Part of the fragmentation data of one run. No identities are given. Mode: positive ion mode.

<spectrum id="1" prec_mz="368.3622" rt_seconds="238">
<mzs>59.0624 101.0597 149.0268 221.0742 333.2809 333.3203 351.2130 351.2380 351.2971 368.3580</mzs>
<intensities>76.0 63.0 19.9 15.0 10.3 12.3 23.2 100.0 9.5 45.3</intensities>
</spectrum>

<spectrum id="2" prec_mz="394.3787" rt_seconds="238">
<mzs>59.0630 89.0605 150.0326 195.1223 227.1962 232.9863 293.0042 349.1802 377.3271 394.3831</mzs>
<intensities>100.0 2.8 2.7 15.4 2.6 5.4 11.5 2.6 21.4 40.2</intensities>
</spectrum>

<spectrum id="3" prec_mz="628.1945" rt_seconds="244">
<mzs>223.0650 267.0006 281.0524 297.0797 341.0188 355.0706 371.1014 429.0873 445.1177 628.1921</mzs>
<intensities>22.8 18.8 21.3 9.8 16.8 100.0 99.8 17.1 30.2 56.2</intensities>
</spectrum>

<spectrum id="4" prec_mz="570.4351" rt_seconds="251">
<mzs>133.0648 177.0916 255.2283 371.2082 489.4656 507.4775 517.4515 535.4670 553.4841 570.4375</mzs>
<intensities>3.9 48.7 3.0 9.6 13.1 4.2 12.4 15.2 16.4 100.0</intensities>
</spectrum>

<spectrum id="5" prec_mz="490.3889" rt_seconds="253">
<mzs>55.0581 83.0853 100.1126 370.1604 455.3574 473.3040 473.3224</mzs>
<intensities>2.4 3.0 100.0 7.5 8.3 4.2 4.2</intensities>
</spectrum>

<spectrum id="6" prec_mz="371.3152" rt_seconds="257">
<mzs>59.0620 101.0600 111.0463 116.9728 129.0548 147.0664 195.0351 259.1915 326.3426 371.3108</mzs>
<intensities>34.2 19.4 38.9 18.6 100.0 18.0 53.8 23.9 45.5 99.4</intensities>
</spectrum>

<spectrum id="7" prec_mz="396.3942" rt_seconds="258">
<mzs>59.0629 101.0611 149.0229 159.1137 249.0778 261.1441 361.2480 379.2090 379.2986 396.3934</mzs>
<intensities>100.0 12.5 63.8 3.7 7.7 5.4 6.3 26.9 4.5 45.3</intensities>
</spectrum>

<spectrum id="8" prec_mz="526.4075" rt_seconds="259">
<mzs>89.0589 116.9718 133.0640 133.0842 177.0909 227.2038 327.1902 509.3757 509.4041 526.4149</mzs>
<intensities>2.7 1.0 13.1 2.9 96.3 2.9 34.2 1.8 7.3 100.0</intensities>
</spectrum>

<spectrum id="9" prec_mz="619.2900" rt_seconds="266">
<mzs>59.0593 117.0119 195.0392 589.2744 619.2960</mzs>
<intensities>4.7 3.3 13.8 27.3 100.0</intensities>
</spectrum>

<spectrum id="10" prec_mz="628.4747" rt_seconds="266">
<mzs>119.0849 177.0905 266.9982 355.0704 371.0940 485.3429 569.3572 611.4346 611.4668 628.4782</mzs>
<intensities>3.8 20.3 5.7 7.1 4.0 3.7 4.7 11.5 4.0 100.0</intensities>
</spectrum>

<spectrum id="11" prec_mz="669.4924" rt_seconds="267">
<mzs>59.0640 146.9838 195.0332 486.4329 610.4170 669.4883</mzs>
<intensities>1.0 0.7 1.4 19.6 31.4 100.0</intensities>
</spectrum>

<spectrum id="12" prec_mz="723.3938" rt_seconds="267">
<mzs>59.0626 115.1179 173.1500 663.3069 663.3710 723.3973</mzs>
<intensities>8.5 1.4 1.1 3.3 9.1 100.0</intensities>
</spectrum>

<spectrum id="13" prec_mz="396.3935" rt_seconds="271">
<mzs>59.0630 101.0606 113.1326 121.0306 149.0227 249.0743 261.1490 379.2121 379.2480 396.3952</mzs>
<intensities>100.0 8.1 2.6 1.6 27.6 4.2 2.6 12.0 2.3 32.3</intensities>
</spectrum>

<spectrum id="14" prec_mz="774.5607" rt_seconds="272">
<mzs>184.0726 195.0392 436.3133 437.1973 712.4746 712.5057 714.3580 756.5540 757.5823 774.5598</mzs>
<intensities>21.9 0.6 1.1 2.1 0.6 1.2 1.2 54.5 1.4 100.0</intensities>
</spectrum>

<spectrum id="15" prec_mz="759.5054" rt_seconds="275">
<mzs>177.1292 184.0724 185.0781 219.1732 371.0496 405.2980 429.0943 655.3729 655.3932 742.4708</mzs>
<intensities>13.3 64.2 10.8 100.0 23.0 8.5 6.9 8.1 8.1 29.2</intensities>
</spectrum>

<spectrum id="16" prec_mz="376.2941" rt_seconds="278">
<mzs>57.0718 182.1921 195.0301 274.9351 341.2998 359.3091 359.3419 374.2705 376.2972</mzs>
<intensities>2.4 9.5 8.7 5.2 9.4 4.5 4.5 12.1 100.0</intensities>
</spectrum>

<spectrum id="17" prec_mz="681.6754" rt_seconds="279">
<mzs>59.0632 163.0849 343.3498 344.3503 608.3915 621.3110 621.4163 622.3069 664.4592 681.6845</mzs>
<intensities>6.3 2.7 3.1 100.0 4.8 29.7 6.6 6.1 10.8 26.7</intensities>
</spectrum>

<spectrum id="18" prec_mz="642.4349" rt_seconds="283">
<mzs>119.0862 239.2375 367.2841 385.2940 487.3362 491.3356 505.3515 625.3138 625.4080 642.4329</mzs>
<intensities>18.2 8.7 2.9 23.4 11.2 4.3 35.1 3.1 100.0 53.2</intensities>
</spectrum>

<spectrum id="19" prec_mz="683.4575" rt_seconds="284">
<mzs>59.0652 195.0341 500.4430 510.1953 511.1810 567.2496 622.3054 623.3160 624.4464 683.4634</mzs>
<intensities>8.8 4.2 4.6 5.2 3.6 11.4 8.0 21.5 6.3 100.0</intensities>
</spectrum>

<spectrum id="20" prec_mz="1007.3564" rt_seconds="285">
<mzs>315.0563 463.0546 479.0842 622.3127 667.3940 895.2308 951.2921 1007.3536</mzs>
<intensities>0.6 0.9 5.0 0.9 0.5 49.2 28.3 100.0</intensities>
</spectrum>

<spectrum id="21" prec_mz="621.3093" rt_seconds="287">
<mzs>223.0524 271.2061 279.1154 335.1774 397.0611 433.1537 453.1231 509.1845 565.2468 621.3077</mzs>
<intensities>12.8 9.6 13.4 13.7 4.4 5.6 21.6 59.8 39.2 100.0</intensities>
</spectrum>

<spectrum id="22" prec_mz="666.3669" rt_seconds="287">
<mzs>223.0515 271.2060 279.1130 335.1775 433.1533 453.1232 509.1835 565.2455 621.3094 666.3665</mzs>
<intensities>1.4 1.3 1.4 2.1 2.5 2.5 12.1 8.6 100.0 86.9</intensities>
</spectrum>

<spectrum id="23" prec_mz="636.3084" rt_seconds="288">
<mzs>219.1729 565.2327 565.2470 619.2941 621.3003 621.3177</mzs>
<intensities>52.0 9.5 25.0 5.0 100.0 58.7</intensities>
</spectrum>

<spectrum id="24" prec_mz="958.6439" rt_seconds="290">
<mzs>335.1781 338.3397 453.1216 509.1844 565.2462 621.3098 958.6389</mzs>
<intensities>1.9 1.3 1.1 8.6 10.1 100.0 45.1</intensities>
</spectrum>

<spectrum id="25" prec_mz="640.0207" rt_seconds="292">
<mzs>336.1810 454.1263 455.1284 509.1866 510.1894 511.1922 566.2508 567.2543 622.3139 623.3171</mzs>
<intensities>3.3 4.8 4.1 3.6 16.2 18.3 9.4 16.9 32.2 100.0</intensities>
</spectrum>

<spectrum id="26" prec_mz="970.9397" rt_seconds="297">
<mzs>271.2196 509.1832 565.2505 621.3112 622.3085 638.3318 683.2260 683.2665 776.5930 970.9269</mzs>
<intensities>3.4 8.1 8.8 100.0 4.3 21.4 32.8 6.7 4.0 15.2</intensities>
</spectrum>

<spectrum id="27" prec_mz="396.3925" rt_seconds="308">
<mzs>57.0748 59.0635 101.0600 121.0271 149.0234 249.0792 261.1493 379.2143 379.2634 396.3928</mzs>
<intensities>7.6 100.0 31.9 4.9 65.0 14.2 18.8 34.0 13.1 46.3</intensities>
</spectrum>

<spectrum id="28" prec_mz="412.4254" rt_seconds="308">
<mzs>59.0632 87.0468 100.1127 203.1259 232.9841 311.0155 354.3727 395.2794 395.3911 412.4232</mzs>
<intensities>100.0 6.8 5.2 6.8 11.5 6.1 4.1 23.1 17.1 95.1</intensities>
</spectrum>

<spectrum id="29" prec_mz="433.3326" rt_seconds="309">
<mzs>71.0871 85.1001 120.0932 135.0807 149.0222 275.1600 307.1881 416.2100 416.2557 416.3536</mzs>
<intensities>24.2 31.3 13.1 23.1 86.6 15.4 37.1 100.0 16.2 16.2</intensities>
</spectrum>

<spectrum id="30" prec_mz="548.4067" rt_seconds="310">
<mzs>116.9700 119.0852 195.0360 397.1976 428.0224 451.3489 468.3982 513.4548 531.2833 548.4020</mzs>
<intensities>6.4 6.1 100.0 4.3 5.0 4.6 5.2 4.9 8.4 35.7</intensities>
</spectrum>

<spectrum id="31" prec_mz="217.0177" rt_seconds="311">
<mzs>55.0587 83.0516 98.9778 111.0441 127.0772 133.9721 155.0700 173.0794 175.9879 217.0171</mzs>
<intensities>4.6 4.9 4.6 6.1 2.1 3.2 11.9 7.5 4.0 100.0</intensities>
</spectrum>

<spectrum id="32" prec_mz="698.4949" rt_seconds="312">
<mzs>146.9816 475.4644 514.4594 515.4620 638.4480 639.4523 696.2801</mzs>
<intensities>2.0 1.8 13.0 60.8 11.8 100.0 2.1</intensities>
</spectrum>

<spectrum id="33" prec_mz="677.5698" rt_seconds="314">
<mzs>125.0001 184.0739 185.0771 186.0780 659.5379</mzs>
<intensities>2.3 100.0 31.1 13.9 3.6</intensities>
</spectrum>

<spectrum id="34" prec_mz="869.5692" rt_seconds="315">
<mzs>184.0734 675.5413 869.5683</mzs>
<intensities>19.0 100.0 18.1</intensities>
</spectrum>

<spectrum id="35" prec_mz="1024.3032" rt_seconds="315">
<mzs>184.0745 514.4515 638.4573 675.5390 676.5482 697.5255 698.5029 698.5266 1007.4760 1024.2898</mzs>
<intensities>20.2 7.9 8.4 100.0 41.4 64.4 6.1 29.1 9.0 76.8</intensities>
</spectrum>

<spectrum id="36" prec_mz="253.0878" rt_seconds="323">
<mzs>59.0634 88.9371 114.9513 116.9683 134.9798 152.9891 195.0368 253.0915</mzs>
<intensities>35.5 3.3 2.5 63.0 6.6 3.5 100.0 11.0</intensities>
</spectrum>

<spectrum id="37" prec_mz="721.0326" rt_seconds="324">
<mzs>461.7924 500.4769 518.5009 519.4954 621.3528 680.4379 681.4294 690.9967 691.5079 721.0385</mzs>
<intensities>4.6 6.4 4.8 3.3 4.5 3.3 3.6 6.2 6.7 100.0</intensities>
</spectrum>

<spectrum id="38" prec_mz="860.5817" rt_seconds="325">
<mzs>59.0637 262.2514 488.4809 500.4844 518.4914 536.5011 680.5574 800.5450 802.5803 842.5970</mzs>
<intensities>4.0 23.9 3.3 12.7 100.0 16.6 4.0 8.9 4.1 98.5</intensities>
</spectrum>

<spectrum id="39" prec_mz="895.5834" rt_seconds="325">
<mzs>184.0735 701.5587 895.5884</mzs>
<intensities>17.0 100.0 15.3</intensities>
</spectrum>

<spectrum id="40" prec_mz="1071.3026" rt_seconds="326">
<mzs>690.9965 720.5308 721.0331 739.5214 740.5086 812.5658 863.5045 877.2744 877.2960 1071.3126</mzs>
<intensities>1.2 6.3 5.9 1.9 1.3 2.3 2.5 0.9 1.1 100.0</intensities>
</spectrum>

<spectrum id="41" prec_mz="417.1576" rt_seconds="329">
<mzs>147.1183 195.0341 223.0565 228.9953 335.1696 348.2462 357.2397 357.2610 400.3512 417.1559</mzs>
<intensities>11.4 3.0 5.3 5.4 10.4 4.0 4.0 4.0 7.1 100.0</intensities>
</spectrum>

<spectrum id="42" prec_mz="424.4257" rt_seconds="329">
<mzs>59.0628 89.0608 149.0244 230.2475 239.1435 239.1572 355.2485 364.2490 407.3268 424.4249</mzs>
<intensities>100.0 5.1 4.0 4.5 15.2 5.3 9.2 4.2 18.2 47.7</intensities>
</spectrum>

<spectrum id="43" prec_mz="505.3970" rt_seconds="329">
<mzs>59.0630 299.1750 408.3841 432.3495 445.3609 470.3573 470.3711 505.3982</mzs>
<intensities>57.1 1.9 6.7 2.3 2.3 7.2 10.8 100.0</intensities>
</spectrum>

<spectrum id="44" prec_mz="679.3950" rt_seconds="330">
<mzs>59.0632 184.0755 185.0771 186.0808 621.3458 679.3862</mzs>
<intensities>4.6 6.8 1.9 1.6 3.1 100.0</intensities>
</spectrum>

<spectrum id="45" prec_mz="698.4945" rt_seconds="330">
<mzs>119.0857 184.0648 385.2892 413.3309 515.4622 519.3662 533.3409 639.4585 653.4348 698.4973</mzs>
<intensities>10.3 0.9 2.8 1.0 1.3 1.9 1.4 1.2 22.8 100.0</intensities>
</spectrum>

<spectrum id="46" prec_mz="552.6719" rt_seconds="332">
<mzs>59.0629 355.0754 364.2639 470.3739 489.4753 499.4453 517.4597 517.4987 535.4949 552.6669</mzs>
<intensities>24.4 11.8 8.0 13.5 18.4 24.8 23.3 19.0 18.9 100.0</intensities>
</spectrum>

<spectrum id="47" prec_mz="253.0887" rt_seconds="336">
<mzs>59.0633 88.9378 114.9538 116.9683 134.9772 152.9910 195.0362 253.0902</mzs>
<intensities>33.3 2.7 2.7 58.2 5.3 3.4 100.0 14.7</intensities>
</spectrum>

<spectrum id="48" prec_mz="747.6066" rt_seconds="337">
<mzs>184.0733 671.5580 689.4171 689.5580 747.5988</mzs>
<intensities>31.9 2.1 1.1 100.0 47.2</intensities>
</spectrum>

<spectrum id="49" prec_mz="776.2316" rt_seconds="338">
<mzs>184.0741 355.0708 371.0990 429.0958 445.1161 593.4468 717.4476 741.1866 754.5365 776.2299</mzs>
<intensities>30.4 39.4 39.2 18.1 20.1 45.6 49.4 16.7 20.5 100.0</intensities>
</spectrum>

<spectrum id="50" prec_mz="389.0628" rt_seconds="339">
<mzs>116.9689 134.9792 152.9890 195.0370 329.0092 371.0557 389.0656</mzs>
<intensities>26.3 3.8 2.0 100.0 1.6 18.1 5.7</intensities>
</spectrum>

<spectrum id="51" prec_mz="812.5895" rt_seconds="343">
<mzs>184.0728 219.1748 752.5195 754.5366 812.5924</mzs>
<intensities>13.8 2.3 1.1 100.0 27.5</intensities>
</spectrum>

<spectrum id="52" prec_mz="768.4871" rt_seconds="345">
<mzs>162.9573 184.0735 547.4742 585.4430 709.4222 733.4813 766.1339 768.4910</mzs>
<intensities>1.7 18.0 1.6 0.9 17.4 1.0 0.7 100.0</intensities>
</spectrum>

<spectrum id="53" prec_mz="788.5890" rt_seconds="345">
<mzs>184.0728 594.4841 730.5367 788.5844</mzs>
<intensities>13.4 1.5 100.0 22.7</intensities>
</spectrum>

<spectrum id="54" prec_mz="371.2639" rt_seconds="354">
<mzs>162.9458 195.0438 222.0228 264.2775 268.9470 310.9921 329.0100 354.3723 362.2579 371.2659</mzs>
<intensities>20.7 11.7 5.3 7.8 4.2 7.2 9.3 11.2 44.5 100.0</intensities>
</spectrum>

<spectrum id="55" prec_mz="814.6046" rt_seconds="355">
<mzs>184.0734 756.5522 814.6053</mzs>
<intensities>12.7 100.0 16.0</intensities>
</spectrum>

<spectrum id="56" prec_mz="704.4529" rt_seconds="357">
<mzs>86.0981 125.0006 184.0735 185.0768 686.5677 702.3074</mzs>
<intensities>2.5 4.6 100.0 39.3 9.8 5.8</intensities>
</spectrum>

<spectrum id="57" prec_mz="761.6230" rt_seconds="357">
<mzs>184.0737 703.5740 761.6249</mzs>
<intensities>25.7 100.0 11.2</intensities>
</spectrum>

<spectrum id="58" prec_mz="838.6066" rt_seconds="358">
<mzs>184.0737 780.5530 838.6073</mzs>
<intensities>11.8 100.0 15.0</intensities>
</spectrum>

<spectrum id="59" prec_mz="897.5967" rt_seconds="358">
<mzs>184.0739 703.5746 897.6014</mzs>
<intensities>17.7 100.0 16.1</intensities>
</spectrum>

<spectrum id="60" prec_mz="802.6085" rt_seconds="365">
<mzs>184.0734 219.1746 220.1781 502.3318 619.4656 743.4610 744.5538 782.5789 785.5325</mzs>
<intensities>14.6 8.5 4.1 1.2 8.4 6.8 100.0 1.1 2.4</intensities>
</spectrum>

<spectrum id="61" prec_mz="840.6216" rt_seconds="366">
<mzs>184.0739 782.5694 840.6210</mzs>
<intensities>11.3 100.0 19.4</intensities>
</spectrum>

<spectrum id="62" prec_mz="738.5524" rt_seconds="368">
<mzs>184.0735 313.2745 542.4865 568.5058 597.4871 666.4832 679.4636 692.5038 725.5564 738.5434</mzs>
<intensities>4.2 4.7 4.1 3.9 39.6 4.8 2.6 4.7 16.6 100.0</intensities>
</spectrum>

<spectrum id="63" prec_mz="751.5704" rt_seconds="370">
<mzs>146.9809 568.5064 692.4990 749.1754 751.5690</mzs>
<intensities>0.6 15.5 23.6 0.6 100.0</intensities>
</spectrum>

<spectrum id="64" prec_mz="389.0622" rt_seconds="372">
<mzs>116.9684 134.9788 152.9888 195.0368 329.0106 371.0556 389.0664</mzs>
<intensities>26.1 3.1 2.0 100.0 2.0 20.5 7.0</intensities>
</spectrum>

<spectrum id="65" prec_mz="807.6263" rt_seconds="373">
<mzs>86.0981 125.0004 184.0733 185.0764 496.3398 497.3427 804.9786</mzs>
<intensities>2.9 7.0 100.0 40.1 1.9 2.0 14.9</intensities>
</spectrum>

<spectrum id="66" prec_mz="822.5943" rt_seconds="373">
<mzs>125.0015 184.0728 185.0758 762.5241 763.4733 764.5568 807.5694 816.5518 820.5917 822.5916</mzs>
<intensities>0.8 17.7 1.4 0.8 1.6 28.1 8.7 2.0 1.0 100.0</intensities>
</spectrum>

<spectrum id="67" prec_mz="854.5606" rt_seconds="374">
<mzs>184.0738 357.0713 373.1015 374.0943 671.4926 671.5194 795.4935 796.5758 809.5790 854.5616</mzs>
<intensities>4.6 2.9 1.7 1.5 7.0 2.0 11.4 11.5 3.5 100.0</intensities>
</spectrum>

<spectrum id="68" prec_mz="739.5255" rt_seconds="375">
<mzs>59.0634 556.5069 598.4895 680.4951</mzs>
<intensities>3.0 55.0 3.6 100.0</intensities>
</spectrum>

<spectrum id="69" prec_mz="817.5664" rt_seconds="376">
<mzs>184.0737 758.5676 759.5700 783.5731 784.5687 806.5667 807.5709 808.5761 809.5854 810.5877</mzs>
<intensities>23.8 7.4 100.0 5.8 4.0 11.2 6.8 11.4 11.9 5.4</intensities>
</spectrum>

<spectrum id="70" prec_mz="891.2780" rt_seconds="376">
<mzs>184.0742 185.0753 614.5614 831.5092 832.5339 832.5772 833.5842 891.2744</mzs>
<intensities>11.0 2.4 2.6 1.6 1.6 29.4 100.0 1.5</intensities>
</spectrum>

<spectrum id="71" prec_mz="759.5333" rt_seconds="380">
<mzs>86.0984 125.0009 184.0738 184.8504 184.9630 185.0764 496.3399 497.3441 576.5067 757.1362</mzs>
<intensities>4.3 9.8 100.0 3.0 7.3 37.1 3.4 4.2 2.6 20.4</intensities>
</spectrum>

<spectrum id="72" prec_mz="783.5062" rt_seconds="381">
<mzs>86.0982 125.0005 184.0736 185.0769 496.3389 497.3430 781.0562</mzs>
<intensities>2.4 5.1 100.0 37.1 1.5 1.9 10.5</intensities>
</spectrum>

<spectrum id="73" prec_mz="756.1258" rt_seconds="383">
<mzs>86.0977 125.0027 166.0594 184.0733 185.0749 734.5799</mzs>
<intensities>2.0 1.5 1.3 100.0 4.0 3.6</intensities>
</spectrum>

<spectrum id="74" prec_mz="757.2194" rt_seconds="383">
<mzs>86.0944 124.9974 125.0083 184.0731 185.0769 186.0757 478.3297 721.4850 732.5605</mzs>
<intensities>1.8 1.5 1.7 100.0 8.4 2.2 2.6 1.6 5.3</intensities>
</spectrum>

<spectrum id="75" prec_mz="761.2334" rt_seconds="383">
<mzs>86.0981 125.0000 184.0739 185.0767 186.0781 187.0816 759.1228</mzs>
<intensities>1.6 3.0 100.0 33.4 19.7 2.1 1.9</intensities>
</spectrum>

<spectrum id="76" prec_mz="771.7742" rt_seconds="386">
<mzs>184.0737 185.0763 579.5329 580.5381 581.5392 582.5424 717.5887 758.5654 759.5729 760.5749</mzs>
<intensities>100.0 10.2 3.6 12.8 7.6 30.4 2.6 98.2 27.6 9.0</intensities>
</spectrum>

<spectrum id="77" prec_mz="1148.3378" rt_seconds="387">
<mzs>184.0736 597.4873 721.4775 746.5703 758.5687 759.5745 780.5493 781.5541 784.5848 1148.3361</mzs>
<intensities>8.3 4.1 5.0 13.8 100.0 14.1 86.2 9.4 6.0 22.8</intensities>
</spectrum>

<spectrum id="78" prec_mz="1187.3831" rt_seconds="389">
<mzs>184.0735 758.5673 759.5721 782.5691 784.5810 785.5878 806.5660 807.5654 808.5812 809.5835</mzs>
<intensities>16.6 43.9 13.0 32.6 100.0 29.7 49.0 17.1 88.2 24.7</intensities>
</spectrum>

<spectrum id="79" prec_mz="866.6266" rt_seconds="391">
<mzs>184.0732 808.5843 866.6348</mzs>
<intensities>11.1 100.0 17.7</intensities>
</spectrum>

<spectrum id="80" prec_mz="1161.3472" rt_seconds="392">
<mzs>184.0735 746.5676 747.5704 758.5685 759.5717 780.5526 784.5849 785.5862 806.5686 1161.3354</mzs>
<intensities>15.1 63.1 5.9 100.0 14.2 28.1 91.7 13.1 17.2 14.1</intensities>
</spectrum>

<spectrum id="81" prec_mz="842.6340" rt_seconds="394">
<mzs>184.0741 784.5858 842.6399</mzs>
<intensities>11.4 100.0 14.1</intensities>
</spectrum>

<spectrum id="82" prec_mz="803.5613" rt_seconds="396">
<mzs>184.0738 478.3292 502.3306 504.3431 528.3455 601.5190 675.4363 758.5606 784.5816 803.5562</mzs>
<intensities>11.1 4.0 4.1 2.1 7.2 3.6 3.2 2.4 15.4 100.0</intensities>
</spectrum>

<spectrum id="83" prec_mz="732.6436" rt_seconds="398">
<mzs>86.0979 125.0004 184.0734 185.0767 714.5967 730.2572</mzs>
<intensities>1.6 3.3 100.0 27.1 6.6 3.3</intensities>
</spectrum>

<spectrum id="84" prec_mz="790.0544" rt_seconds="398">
<mzs>184.0730 185.0784 649.5217 730.4818 731.6076 766.5721 772.5747 773.5923 784.5810 785.5916</mzs>
<intensities>100.0 6.6 14.3 18.4 96.2 35.8 21.4 16.3 18.7 16.2</intensities>
</spectrum>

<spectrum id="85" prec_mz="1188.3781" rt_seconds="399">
<mzs>184.0737 766.5746 772.5851 773.5865 784.5835 785.5881 786.5914 807.5679 808.5844 810.6031</mzs>
<intensities>11.0 8.9 19.9 17.9 100.0 45.1 12.4 8.1 31.7 9.0</intensities>
</spectrum>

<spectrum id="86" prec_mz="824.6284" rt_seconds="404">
<mzs>184.0732 185.0767 186.0775 526.3270 765.4697 766.5721 784.5679 822.6027</mzs>
<intensities>33.7 3.7 1.2 1.0 1.4 100.0 1.1 1.7</intensities>
</spectrum>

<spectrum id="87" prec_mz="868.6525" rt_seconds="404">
<mzs>184.0733 810.6000 868.6516</mzs>
<intensities>10.1 100.0 15.5</intensities>
</spectrum>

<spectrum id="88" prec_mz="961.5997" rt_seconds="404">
<mzs>184.0754 185.0778 761.5894 766.5765 767.5782 768.5793 810.6036 926.6840 944.6910 961.6117</mzs>
<intensities>9.6 1.4 2.1 22.3 100.0 2.3 4.2 4.5 4.1 24.4</intensities>
</spectrum>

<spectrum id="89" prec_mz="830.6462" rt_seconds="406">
<mzs>184.0725 647.4913 771.4816 772.5815 785.5759 830.6484</mzs>
<intensities>17.9 3.0 3.7 100.0 1.2 31.8</intensities>
</spectrum>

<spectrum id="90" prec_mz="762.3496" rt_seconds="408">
<mzs>86.0979 125.0002 184.0730 185.0763 186.0777 760.1357 760.5863</mzs>
<intensities>2.1 4.1 100.0 43.8 16.8 6.6 1.7</intensities>
</spectrum>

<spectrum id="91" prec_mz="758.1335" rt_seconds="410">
<mzs>125.0007 184.0739 185.0761 739.6073</mzs>
<intensities>2.1 100.0 2.7 1.1</intensities>
</spectrum>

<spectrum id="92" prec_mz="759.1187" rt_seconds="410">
<mzs>86.0983 125.0007 184.0738 185.0765 757.1643</mzs>
<intensities>1.3 3.9 100.0 9.3 1.2</intensities>
</spectrum>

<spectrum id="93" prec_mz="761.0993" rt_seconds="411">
<mzs>86.0982 125.0005 184.0735 185.0763 496.3397 758.1429 759.1458</mzs>
<intensities>3.1 6.6 100.0 11.6 1.9 3.4 2.2</intensities>
</spectrum>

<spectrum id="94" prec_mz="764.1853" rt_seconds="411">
<mzs>125.0006 184.0736 185.0771 186.0777 187.0819 579.5334 749.5988 750.5253 760.5872 761.5884</mzs>
<intensities>2.5 100.0 36.6 30.1 5.2 26.2 2.5 3.0 12.8 7.3</intensities>
</spectrum>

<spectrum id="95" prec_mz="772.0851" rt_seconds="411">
<mzs>184.0736 185.0770 599.4935 600.5042 723.4931 724.4973 760.5816 761.5875 762.5901 772.0765</mzs>
<intensities>100.0 7.7 4.1 3.9 8.1 5.0 48.6 36.5 3.8 9.9</intensities>
</spectrum>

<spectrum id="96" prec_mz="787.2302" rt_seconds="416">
<mzs>86.0983 125.0009 184.0736 185.0768 524.3718 525.3727 784.0779 785.0692</mzs>
<intensities>3.1 6.3 100.0 21.1 1.5 1.1 2.1 6.7</intensities>
</spectrum>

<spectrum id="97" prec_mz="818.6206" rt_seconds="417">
<mzs>184.0740 502.3246 526.3278 677.5426 760.5838 786.6077 788.5949 788.6376 810.6005 811.6025</mzs>
<intensities>48.9 1.2 1.2 1.3 59.4 5.1 1.6 1.3 100.0 1.5</intensities>
</spectrum>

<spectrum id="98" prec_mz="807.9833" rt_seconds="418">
<mzs>184.0734 185.0763 625.5161 749.5047 786.5993 787.6028 788.6041</mzs>
<intensities>48.4 4.7 1.2 1.3 91.8 100.0 21.6</intensities>
</spectrum>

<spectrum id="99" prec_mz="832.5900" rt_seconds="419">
<mzs>184.0728 185.0769 627.5383 649.5142 773.5071 774.5942 787.5984 810.5972 811.5969 832.5792</mzs>
<intensities>6.4 0.7 0.9 14.1 13.0 1.2 2.7 9.3 7.6 100.0</intensities>
</spectrum>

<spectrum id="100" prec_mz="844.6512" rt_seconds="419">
<mzs>184.0732 786.5996 844.6490</mzs>
<intensities>11.8 100.0 16.3</intensities>
</spectrum>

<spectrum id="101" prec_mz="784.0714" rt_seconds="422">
<mzs>86.0978 124.9993 184.0734 185.0762 600.5021 760.5784 761.5865 762.5830 763.5914 782.5503</mzs>
<intensities>1.1 2.3 100.0 4.7 1.1 2.0 3.0 3.5 2.1 1.1</intensities>
</spectrum>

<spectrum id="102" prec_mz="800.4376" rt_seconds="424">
<mzs>184.0732 185.0770 786.5981 787.5989 788.6038 789.6046 794.6066 795.6080 796.6143 797.6191</mzs>
<intensities>87.2 12.8 100.0 61.2 23.8 8.0 8.7 19.8 76.7 25.0</intensities>
</spectrum>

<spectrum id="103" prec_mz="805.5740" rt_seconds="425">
<mzs>184.0728 502.3286 506.3607 603.5328 663.4363 746.5167 765.4747 786.5977 787.5992 805.5716</mzs>
<intensities>7.1 9.1 6.9 3.6 3.5 1.9 4.3 17.9 2.5 100.0</intensities>
</spectrum>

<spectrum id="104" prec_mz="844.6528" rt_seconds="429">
<mzs>184.0738 786.5989 844.6505</mzs>
<intensities>10.8 100.0 16.3</intensities>
</spectrum>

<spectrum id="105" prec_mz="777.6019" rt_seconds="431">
<mzs>184.0735 185.0760 385.2744 386.2774 388.2927 392.2927 393.2963 509.2861 636.5439 759.5471</mzs>
<intensities>19.6 6.9 73.4 100.0 6.3 40.9 33.4 7.4 43.8 6.4</intensities>
</spectrum>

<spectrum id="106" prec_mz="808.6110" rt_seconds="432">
<mzs>146.9823 184.0741 185.0777 603.5325 625.5150 749.5098 786.6006 787.6031 788.6026</mzs>
<intensities>2.3 55.9 2.7 4.6 22.2 27.3 100.0 86.5 3.4</intensities>
</spectrum>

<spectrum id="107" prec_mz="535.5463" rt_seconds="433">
<mzs>252.2672 253.2740 264.2688 265.2726 270.2783 282.2795 283.2820 505.5160 517.5167 533.8088</mzs>
<intensities>8.2 8.8 91.1 100.0 2.0 11.2 15.3 6.2 17.9 1.9</intensities>
</spectrum>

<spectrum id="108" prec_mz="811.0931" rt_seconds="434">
<mzs>86.0970 125.0006 184.0736 185.0770 775.5243 786.5927 787.6022 808.5829 809.5878 811.0991</mzs>
<intensities>1.4 2.3 100.0 5.5 1.7 8.7 7.5 10.1 7.8 6.7</intensities>
</spectrum>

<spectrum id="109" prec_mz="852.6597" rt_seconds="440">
<mzs>184.0731 792.5049 794.6017</mzs>
<intensities>11.5 1.7 100.0</intensities>
</spectrum>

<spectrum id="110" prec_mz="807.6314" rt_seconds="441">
<mzs>184.0736 185.0774 579.5306 584.5800 624.5673 748.5576 762.5917 785.6575 807.6313</mzs>
<intensities>3.4 0.5 0.9 0.5 11.7 23.1 1.5 0.6 100.0</intensities>
</spectrum>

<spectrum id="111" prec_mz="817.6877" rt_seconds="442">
<mzs>184.0732 185.0774 186.0772 465.3495 584.5694 758.4863 758.5169 758.5978 759.6329 799.6635</mzs>
<intensities>34.4 1.6 1.1 1.3 1.6 1.2 1.5 1.5 100.0 1.5</intensities>
</spectrum>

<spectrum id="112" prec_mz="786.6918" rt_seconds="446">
<mzs>86.0986 125.0012 184.0742 185.0775 768.6445 784.1215</mzs>
<intensities>2.2 4.5 100.0 28.7 9.3 7.0</intensities>
</spectrum>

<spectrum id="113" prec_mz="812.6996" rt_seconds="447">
<mzs>86.0986 125.0012 184.0744 185.0776 794.6585 810.0447</mzs>
<intensities>1.7 4.2 100.0 25.3 9.3 7.8</intensities>
</spectrum>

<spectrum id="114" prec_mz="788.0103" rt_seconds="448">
<mzs>86.0979 125.0005 184.0735 185.0762 186.0779 524.3715 769.6485 786.0804</mzs>
<intensities>1.1 2.6 100.0 10.5 2.9 1.0 1.8 3.0</intensities>
</spectrum>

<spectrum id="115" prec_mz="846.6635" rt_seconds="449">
<mzs>184.0737 788.6138 846.6639</mzs>
<intensities>11.2 100.0 17.3</intensities>
</spectrum>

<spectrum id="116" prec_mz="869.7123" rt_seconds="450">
<mzs>184.0737 788.6158 810.5873 811.5955 811.6662 869.7175</mzs>
<intensities>15.5 1.3 1.0 6.0 100.0 16.7</intensities>
</spectrum>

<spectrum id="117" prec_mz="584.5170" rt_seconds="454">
<mzs>285.2429 311.2581 313.2734 339.2892 549.4865 567.5012 584.5240</mzs>
<intensities>10.5 5.1 7.1 10.8 100.0 3.5 13.9</intensities>
</spectrum>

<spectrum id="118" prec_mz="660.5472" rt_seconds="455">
<mzs>289.2523 337.2740 339.2908 361.2745 363.2868 365.2997 551.4847 625.5162 643.5293 660.5544</mzs>
<intensities>4.4 36.4 15.4 7.1 21.2 6.1 2.4 86.9 77.8 100.0</intensities>
</spectrum>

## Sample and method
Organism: Homo sapiens
Sample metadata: method: positive mode; material: serum; time: 3 months; clinical group: no significant arthralgia, stayed on therapy; treatment: aromatase inhibitor therapy
Dataset: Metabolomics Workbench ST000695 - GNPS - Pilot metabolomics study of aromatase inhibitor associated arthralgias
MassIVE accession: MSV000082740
